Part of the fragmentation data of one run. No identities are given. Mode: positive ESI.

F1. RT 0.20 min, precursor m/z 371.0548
mz,intensity
59.0589,94
116.9604,39
129.0453,17
148.8777,4
195.0248,100
232.9671,24
268.2444,16
268.9312,16
292.9870,24
328.9876,33

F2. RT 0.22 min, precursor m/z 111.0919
mz,intensity
54.0326,9
56.0485,26
68.0463,5
70.0626,8
81.0415,35
82.0518,5
83.0564,22
94.0317,4
95.0555,31
96.0634,100

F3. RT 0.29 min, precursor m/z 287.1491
mz,intensity
59.0585,49
106.9572,40
113.0540,100
128.9429,44
141.9309,31
184.1566,23
252.1906,68
270.1947,32
270.2354,42
270.2651,70

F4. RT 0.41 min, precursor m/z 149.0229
mz,intensity
59.0495,8
62.9787,4
65.0361,100
73.0631,8
77.0359,8
88.9743,8
93.0281,37
105.0226,67
121.0211,93

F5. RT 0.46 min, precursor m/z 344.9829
mz,intensity
59.0635,5
104.9930,21
180.9767,6
181.0147,6
262.9819,100
328.0804,42
344.9840,78

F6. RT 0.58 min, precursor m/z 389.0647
mz,intensity
116.9677,29
134.9783,4
195.0356,100
371.0521,21
389.0646,7

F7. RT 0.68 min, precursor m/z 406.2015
mz,intensity
119.0592,8
195.0904,13
207.0312,6
212.1181,65
223.0630,6
281.0515,3
297.0829,4
313.1430,12
389.1917,5
406.2009,100

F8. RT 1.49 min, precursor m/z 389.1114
mz,intensity
116.9676,29
195.0351,100
207.0322,7
223.0628,8
281.0498,5
371.0543,19

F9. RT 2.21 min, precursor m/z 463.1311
mz,intensity
207.0303,30
223.0624,67
267.0015,12
281.0512,100
297.0802,42
341.0186,21
355.0695,32
371.0975,21
430.0867,12
446.1151,11

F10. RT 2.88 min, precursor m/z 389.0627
mz,intensity
116.9677,28
134.9776,5
195.0352,100
371.0538,20
389.0627,7

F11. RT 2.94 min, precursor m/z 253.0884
mz,intensity
59.0628,38
116.9679,66
134.9782,5
195.0359,100
253.0889,11

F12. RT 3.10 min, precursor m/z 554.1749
mz,intensity
207.0327,9
223.0629,29
266.9985,18
281.0511,23
297.0833,6
355.0694,74
371.1014,100
519.1344,5
537.1498,8
554.1755,19

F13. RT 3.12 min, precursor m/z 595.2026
mz,intensity
59.0626,36
256.9644,2
401.1937,11
410.8560,5
414.9516,10
472.8208,3
513.1744,5
535.0966,3
558.9144,4
595.2007,100

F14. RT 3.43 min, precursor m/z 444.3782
mz,intensity
59.0629,74
217.9576,5
315.1875,5
324.2255,6
427.3082,12
427.3734,4
444.3748,100

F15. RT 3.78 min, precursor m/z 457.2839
mz,intensity
323.2262,100
341.2365,15
397.2627,14
457.2848,83

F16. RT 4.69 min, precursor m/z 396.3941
mz,intensity
59.0623,100
149.0229,47
249.0755,4
261.1476,5
379.2119,20
396.3936,36

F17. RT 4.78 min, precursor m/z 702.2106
mz,intensity
223.0627,14
266.9982,13
281.0529,19
341.0166,28
355.0702,67
371.1013,60
429.0869,43
445.1205,43
667.1731,13
702.2141,100

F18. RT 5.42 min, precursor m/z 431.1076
mz,intensity
116.9675,18
195.0354,71
237.0823,100
431.1122,10

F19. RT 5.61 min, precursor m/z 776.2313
mz,intensity
223.0633,7
281.0512,17
341.0178,16
355.0703,44
371.1011,43
429.0883,23
445.1187,23
503.1075,15
741.1934,16
776.2308,100

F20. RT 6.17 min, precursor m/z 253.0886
mz,intensity
59.0630,41
116.9681,67
134.9784,6
195.0361,100
253.0895,11

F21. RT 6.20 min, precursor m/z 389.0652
mz,intensity
116.9678,27
195.0357,100
371.0544,20
389.0654,7

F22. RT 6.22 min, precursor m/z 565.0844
mz,intensity
195.0347,23
329.0060,13
371.0554,100
565.0788,11

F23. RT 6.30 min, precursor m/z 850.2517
mz,intensity
281.0504,9
297.0816,5
341.0158,11
355.0696,40
371.0993,30
429.0892,16
445.1170,18
503.1040,6
815.2089,16
850.2505,100

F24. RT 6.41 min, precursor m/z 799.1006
mz,intensity
217.0174,63
393.0379,6
411.0479,100
587.0587,10
605.0756,35
781.0738,4
782.5502,5
799.1041,15

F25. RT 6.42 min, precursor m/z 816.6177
mz,intensity
184.0726,12
758.5679,100
816.6226,15

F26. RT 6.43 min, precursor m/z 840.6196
mz,intensity
184.0732,11
782.5679,100
840.6199,19

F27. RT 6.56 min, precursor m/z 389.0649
mz,intensity
116.9672,29
134.9792,4
195.0353,100
371.0548,22
389.0672,7

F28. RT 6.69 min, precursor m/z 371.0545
mz,intensity
59.0632,26
116.9685,39
184.8508,6
195.0357,66
268.2636,7
293.0054,9
310.9954,9
329.0034,15
353.0442,7
371.0536,100

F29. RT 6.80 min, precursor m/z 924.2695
mz,intensity
281.0509,5
341.0172,7
355.0698,24
371.0992,21
429.0895,19
445.1201,13
503.1074,4
519.1365,3
889.2360,12
924.2668,100

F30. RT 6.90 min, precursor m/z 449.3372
mz,intensity
59.0632,100
195.0362,17
362.8698,6
449.3347,88

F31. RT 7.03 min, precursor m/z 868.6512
mz,intensity
184.0727,10
808.5737,5
810.5969,100
868.6492,21

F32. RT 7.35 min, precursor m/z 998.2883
mz,intensity
281.0517,6
341.0168,6
355.0703,21
371.0995,20
429.0873,15
445.1183,11
503.1066,7
519.1382,3
963.2495,9
998.2868,100

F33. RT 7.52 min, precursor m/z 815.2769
mz,intensity
59.0624,12
184.0731,23
185.0758,3
427.0081,16
603.0267,27
621.0407,33
797.0508,21
815.2776,100

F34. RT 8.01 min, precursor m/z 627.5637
mz,intensity
59.0625,35
195.0336,4
237.0819,6
327.2591,3
328.2557,6
384.3163,3
410.3361,3
494.4338,2
522.4631,5
627.5603,100

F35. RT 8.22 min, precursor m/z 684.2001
mz,intensity
207.0323,2
221.0840,5
266.9967,2
281.0509,4
341.0170,19
355.0693,12
400.9871,3
429.0883,29
445.1127,1
684.2013,100

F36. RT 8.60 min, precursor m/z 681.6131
mz,intensity
59.0627,14
495.2654,5
496.2723,10
551.3278,6
552.3297,17
576.5010,7
607.3900,5
608.3944,28
664.4545,100
681.6046,72

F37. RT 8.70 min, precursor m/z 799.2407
mz,intensity
59.0624,10
217.0175,54
411.0472,100
587.0616,12
605.0745,32
694.8384,7
737.4537,4
781.0698,5
799.2482,98

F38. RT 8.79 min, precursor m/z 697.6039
mz,intensity
59.0627,17
370.3514,1
580.5341,3
580.5513,2
582.5441,14
624.3971,1
680.4152,1
697.6068,100

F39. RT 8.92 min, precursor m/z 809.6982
mz,intensity
184.9861,5
647.5564,100
648.5588,10
703.5133,13
747.5244,5
749.5085,19
792.6679,4
809.6953,72

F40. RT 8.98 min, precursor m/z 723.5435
mz,intensity
59.0619,3
323.2280,20
341.2422,9
379.2611,3
397.2520,7
663.4957,4
663.5215,27
706.4798,2
706.5031,12
723.5422,100

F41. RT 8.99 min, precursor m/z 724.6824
mz,intensity
100.1127,41
323.2275,14
324.2285,11
341.2377,8
379.2394,3
380.2495,3
663.5229,5
664.5254,42
707.5104,10
724.6794,100

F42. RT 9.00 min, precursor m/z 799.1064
mz,intensity
217.0171,60
411.0456,100
587.0521,10
605.0706,31
781.0704,5
799.1144,6

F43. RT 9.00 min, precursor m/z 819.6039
mz,intensity
195.0361,100
649.5485,4
819.6075,32

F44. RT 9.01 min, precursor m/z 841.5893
mz,intensity
217.0165,49
647.5579,100
841.5852,95

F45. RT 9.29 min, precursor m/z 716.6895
mz,intensity
59.0626,25
716.6907,100

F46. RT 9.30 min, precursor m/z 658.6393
mz,intensity
360.3531,19
459.2783,4
593.3774,4
640.6252,100
658.6384,4

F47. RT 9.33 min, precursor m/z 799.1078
mz,intensity
217.0175,54
411.0457,100
587.0529,9
605.0751,36
781.0610,4
799.0981,23

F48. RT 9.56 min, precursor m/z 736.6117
mz,intensity
179.0012,24
194.9946,9
431.2787,30
447.2758,5
449.2964,13
683.5535,14
701.5689,91
719.4999,6
719.5845,47
736.6093,100

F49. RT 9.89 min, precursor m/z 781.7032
mz,intensity
59.0630,10
223.0449,3
476.3342,3
508.4356,3
510.4548,2
522.4637,2
728.6070,2
746.6223,16
764.6237,3
781.6982,100

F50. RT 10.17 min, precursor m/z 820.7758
mz,intensity
521.4556,44
523.4700,76
547.4703,100
549.4854,44
575.5013,81
577.5132,16
603.5278,6
803.7102,4

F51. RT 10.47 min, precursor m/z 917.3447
mz,intensity
611.8749,5
612.8818,65
613.8887,34
614.8915,3
917.3410,100

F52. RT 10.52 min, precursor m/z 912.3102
mz,intensity
607.8513,14
608.8533,30
609.8636,19
610.8619,8
611.8698,9
612.8691,4
612.8892,4
905.7421,4
905.7684,4
912.3086,100

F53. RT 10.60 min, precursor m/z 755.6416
mz,intensity
59.0629,21
482.4364,2
496.4542,1
509.4613,1
510.4557,1
523.4707,1
670.5693,5
697.5566,1
753.1801,2
755.6409,100

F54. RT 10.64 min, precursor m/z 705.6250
mz,intensity
59.0638,58
147.1148,6
233.2250,8
369.3318,8
369.3538,100
645.3003,13
705.6241,53

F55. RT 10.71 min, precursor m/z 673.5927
mz,intensity
95.0853,1
195.0312,2
305.2428,2
369.3286,2
369.3512,19
369.3886,2
451.3506,1
479.3327,3
493.4732,3
673.5913,100

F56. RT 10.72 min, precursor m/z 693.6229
mz,intensity
161.1316,5
369.3555,24
370.3534,87
371.3555,100
372.3599,37
693.6277,56

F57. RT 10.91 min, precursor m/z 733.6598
mz,intensity
59.0641,20
648.5540,10
674.5854,7
733.6561,100

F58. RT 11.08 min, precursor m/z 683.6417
mz,intensity
59.0626,53
237.0818,7
328.1833,4
429.0971,3
545.4040,3
610.3915,7
666.4649,28
683.6398,100

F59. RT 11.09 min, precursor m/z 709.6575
mz,intensity
59.0632,42
692.5112,4
692.6913,3
709.6608,100

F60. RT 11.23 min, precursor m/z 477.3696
mz,intensity
59.0629,54
195.0365,18
241.1045,7
283.2251,9
314.9908,12
372.9861,10
416.9704,12
417.0496,14
460.2696,9
477.3664,100

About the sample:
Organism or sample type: Homo sapiens
This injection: clinical group: bipolar disorder (type I); method: positive mode QTOF; material: fasted plasma
Data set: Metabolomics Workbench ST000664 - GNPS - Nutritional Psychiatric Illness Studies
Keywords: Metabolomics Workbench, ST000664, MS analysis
